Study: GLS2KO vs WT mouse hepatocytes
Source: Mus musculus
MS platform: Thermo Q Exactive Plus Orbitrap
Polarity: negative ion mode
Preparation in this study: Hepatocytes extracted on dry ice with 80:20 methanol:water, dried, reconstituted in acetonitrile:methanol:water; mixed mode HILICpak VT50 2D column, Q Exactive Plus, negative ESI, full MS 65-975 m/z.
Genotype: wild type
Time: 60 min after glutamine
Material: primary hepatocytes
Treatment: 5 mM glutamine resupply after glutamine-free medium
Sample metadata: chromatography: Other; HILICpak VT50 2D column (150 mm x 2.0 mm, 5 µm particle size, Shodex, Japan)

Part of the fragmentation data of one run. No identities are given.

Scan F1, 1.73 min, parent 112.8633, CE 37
51.0121  181
61.0300  200
61.0605  204
84.9910  999
87.9244  165

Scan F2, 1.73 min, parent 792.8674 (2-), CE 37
112.9860  999
180.9738  130
248.9614  421
316.9492  284
384.9369  134
452.9258  43

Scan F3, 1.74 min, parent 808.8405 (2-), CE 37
70.7478  89
112.9859  999
180.9737  132
248.9612  538
316.9496  400
384.9370  169
452.9237  55

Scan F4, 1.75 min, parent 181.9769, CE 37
74.0251  98
75.9446  109
112.9860  449
113.9892  999

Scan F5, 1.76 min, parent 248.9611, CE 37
64.9679  93
69.8191  85
76.1213  87
112.9859  999
114.9903  918
135.3693  93

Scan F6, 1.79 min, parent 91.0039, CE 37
57.1590  999
61.0086  944

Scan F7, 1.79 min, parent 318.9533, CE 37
85.0582  57
112.9857  999
114.9899  514
150.1059  43

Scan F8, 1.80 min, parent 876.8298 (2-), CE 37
72.2743  46
112.9860  999
180.9737  165
248.9614  557
316.9496  420
384.9371  231
452.9233  84

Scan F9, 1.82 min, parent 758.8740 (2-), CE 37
54.8333  30
97.3816  69
112.9860  999
140.6208  35
180.9739  132
189.3399  43
234.2538  45
248.9618  335
316.9498  191
384.9369  40
540.1157  30
1381.6195  33
1483.3274  32

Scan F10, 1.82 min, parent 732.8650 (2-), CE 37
59.9102  65
72.2224  106
112.9860  999
142.9710  61
180.9742  101
202.0188  82
220.5358  57
248.9611  430
316.9487  216
331.0388  55
467.7169  58
604.6879  59
736.5217  65
764.5021  58

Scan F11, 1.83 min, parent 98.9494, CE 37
68.2138  26
72.6904  33
82.9541  32
98.9494  999

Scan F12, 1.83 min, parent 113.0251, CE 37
56.0858  263
82.2160  224
84.9909  999
97.5729  205

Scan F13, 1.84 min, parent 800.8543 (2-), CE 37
53.8584  32
62.8459  39
79.5472  31
111.2503  32
112.9861  999
133.8568  34
162.5599  33
180.9739  136
239.5211  32
248.9612  290
249.5245  36
316.9481  132
384.9353  39
525.0609  39

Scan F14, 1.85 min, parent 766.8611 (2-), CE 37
59.7193  50
70.9442  397
97.3896  117
112.9860  999
167.5899  55
171.7266  50
180.9741  100
248.9617  410
309.5145  55
316.9488  281
347.8728  55
384.9387  83
526.1302  56
706.2275  65

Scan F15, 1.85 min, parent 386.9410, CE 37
59.0327  89
112.9859  999
114.9904  389
182.9010  74

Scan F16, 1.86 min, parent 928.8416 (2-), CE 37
70.7413  176
70.7456  107
112.9860  999
180.9738  79
248.9613  598
316.9490  321
318.2643  38
384.9369  200
385.4174  42
447.6409  35
452.9238  78
520.9142  42
737.3183  36
959.9819  42

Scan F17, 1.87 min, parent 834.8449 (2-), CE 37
104.8637  60
112.9859  999
127.3887  54
180.4168  57
180.9736  70
183.3425  59
248.9611  309
251.6034  63
316.9495  141
384.9368  107
751.3768  69
1324.6588  75
1516.4675  88

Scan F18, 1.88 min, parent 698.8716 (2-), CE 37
70.1558  93
72.6920  103
72.6956  105
83.2298  93
112.9862  999
120.7583  94
197.7737  105
248.9615  397
252.6660  119
316.9499  422
343.3642  96
728.3212  113
1062.9561  109
1212.8890  123

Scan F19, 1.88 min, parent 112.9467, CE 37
54.5876  226
59.2968  206
61.5935  212
71.2078  218
84.9908  999

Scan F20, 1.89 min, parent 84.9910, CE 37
62.7552  999
66.1406  829
80.1304  827

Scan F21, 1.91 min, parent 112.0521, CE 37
52.7667  88
72.1241  127
112.0521  999

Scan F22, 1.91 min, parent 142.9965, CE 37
54.9725  214
61.3304  182
69.7081  196
75.0089  999
86.8829  188
89.7647  248
94.7269  212
114.2895  205

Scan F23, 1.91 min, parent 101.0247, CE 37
58.0059  999
86.5532  851
90.1514  772
92.4718  836

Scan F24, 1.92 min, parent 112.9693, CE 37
71.0320  999
72.9083  154
84.9910  964
99.7853  128

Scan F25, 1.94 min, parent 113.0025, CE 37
84.9910  999
93.0104  794
105.9006  820

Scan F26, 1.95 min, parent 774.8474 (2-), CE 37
97.3904  81
112.9859  999
115.9394  47
180.9740  61
234.0648  48
248.9611  420
316.9494  244
341.5616  48
384.9370  59
589.4954  51
934.2966  53
1010.8450  46
1031.6489  51
1462.4631  47

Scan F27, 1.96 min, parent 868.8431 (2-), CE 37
55.9512  54
112.9861  999
119.4984  53
180.9745  73
248.9614  327
316.9499  119
384.9382  89
452.9271  56
521.7596  60
639.9595  68
741.7225  62
829.5451  67
1643.1617  74
1688.9374  66

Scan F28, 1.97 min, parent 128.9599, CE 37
53.5971  207
57.8088  212
71.4662  999
71.4698  204

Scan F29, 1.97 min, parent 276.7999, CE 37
95.0286  35
126.9055  999
138.0818  40
276.8009  787

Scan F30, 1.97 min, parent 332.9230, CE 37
85.0548  70
97.5671  62
112.9863  999
185.4114  55
281.8825  70
